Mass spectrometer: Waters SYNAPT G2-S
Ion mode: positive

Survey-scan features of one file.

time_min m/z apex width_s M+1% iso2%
19.93 386.745 2.2e2 1 - -
19.94 567.275 2.1e2 4 - -
19.94 866.180 3.3e2 3 - -
19.94 503.414 2.2e2 10 - -
19.94 171.147 2.4e2 15 - -
19.94 369.242 2.2e2 1 - -
19.95 387.245 3.4e2 3 - -
19.95 890.105 2.2e2 3 - -
19.96 446.259 3.9e2 1 - -
19.96 337.351 2.9e2 5 - -
19.96 491.273 3.9e2 1 - -
19.96 571.229 2.2e2 3 - -
19.96 503.316 2.2e2 4 - -
19.97 295.221 3.6e2 1 - -
19.97 332.325 3.4e2 2 - -
19.97 549.244 2.3e2 5 - -
19.98 343.223 2.4e2 2 - -
19.99 360.356 4.2e2 9 - -
19.99 868.117 4.2e2 1 - -
19.99 181.165 2.1e2 1 - -
20.00 143.017 3.0e2 2 - -
20.00 167.152 2.2e2 5 - -
20.00 295.219 3.6e2 1 - -
20.02 503.417 2.8e2 2 - -
20.02 369.234 2.7e2 1 - -
20.02 491.269 3.7e2 2 - -
20.03 331.205 2.6e2 3 - -
20.03 295.223 2.1e2 3 - -
20.03 446.264 2.5e2 2 - -
20.05 414.351 3.2e2 1 - -
20.06 330.251 3.1e2 2 - -
20.06 387.241 2.6e2 4 - -
20.07 870.301 3.4e2 1 - -
20.07 125.106 2.4e2 2 - -
20.07 167.152 2.7e2 1 - -
20.08 198.156 2.2e2 3 - -
20.08 871.305 2.2e2 3 - -
20.09 240.228 3.3e2 1 - -
20.09 325.208 3.3e2 2 - -
20.09 330.246 2.3e2 1 - -
20.09 446.264 2.1e2 2 - -
20.10 398.249 2.7e2 4 - -
20.10 448.247 2.3e2 4 - -
20.11 337.353 3.5e2 9 - -
20.11 338.355 2.6e2 4 - -
20.11 332.324 2.5e2 4 - -
20.11 331.211 2.3e2 3 - -
20.12 869.125 2.2e2 6 40 -
20.15 325.209 4.1e2 6 - -
20.16 332.327 3.7e2 1 - -
20.16 503.313 2.9e2 6 - -
20.17 491.267 4.0e2 1 - -
20.18 446.260 4.4e2 5 39 34
20.18 331.204 2.9e2 1 - -
20.18 256.959 2.5e2 1 - -
20.19 129.100 3.4e2 1 - -
20.19 485.197 2.3e2 5 - -
20.19 870.298 4.0e2 2 - -
20.19 331.209 2.8e2 1 - -
20.20 139.121 3.0e2 6 - -
20.20 387.242 2.6e2 2 - -
20.20 369.236 2.7e2 2 - -
20.20 329.311 3.4e2 2 - -
20.20 142.032 2.3e2 2 - -
20.20 514.286 2.1e2 2 - -
20.21 330.247 2.9e2 3 - -
20.21 414.346 2.2e2 1 - -
20.21 198.155 3.0e2 3 - -
20.22 386.737 3.0e2 2 - -
20.23 854.105 2.1e2 4 - -
20.24 157.132 2.2e2 2 - -
20.24 361.358 2.2e2 1 - -
20.24 295.221 3.7e2 1 - -
20.24 198.156 3.0e2 2 - -
20.25 866.179 4.0e2 1 - -
20.25 240.228 2.6e2 3 - -
20.26 329.312 3.5e2 2 - -
20.26 331.210 3.5e2 2 - -
20.27 343.223 3.9e2 2 - -
20.27 446.263 3.1e2 4 - -
20.28 503.309 2.3e2 4 - -
20.28 870.307 4.2e2 2 - -
20.28 414.351 3.9e2 5 - -
20.28 866.184 3.6e2 1 - -
20.28 387.239 2.6e2 1 - -
20.29 337.351 3.0e2 6 - -
20.30 59.060 4.0e2 7 - -
20.30 491.269 3.7e2 11 - -
20.30 301.279 3.4e2 1 - -
20.30 157.971 2.2e2 2 - -
20.31 386.740 4.0e2 4 44 -
20.31 325.211 3.5e2 5 - -
20.32 325.206 2.8e2 4 - -
20.32 331.208 4.2e2 1 - -
20.32 503.415 3.8e2 1 - -
20.32 414.348 3.7e2 2 - -
20.32 295.220 3.1e2 2 - -
20.32 369.233 2.9e2 1 - -
20.33 332.325 3.6e2 3 - -
20.33 870.318 2.5e2 1 - -
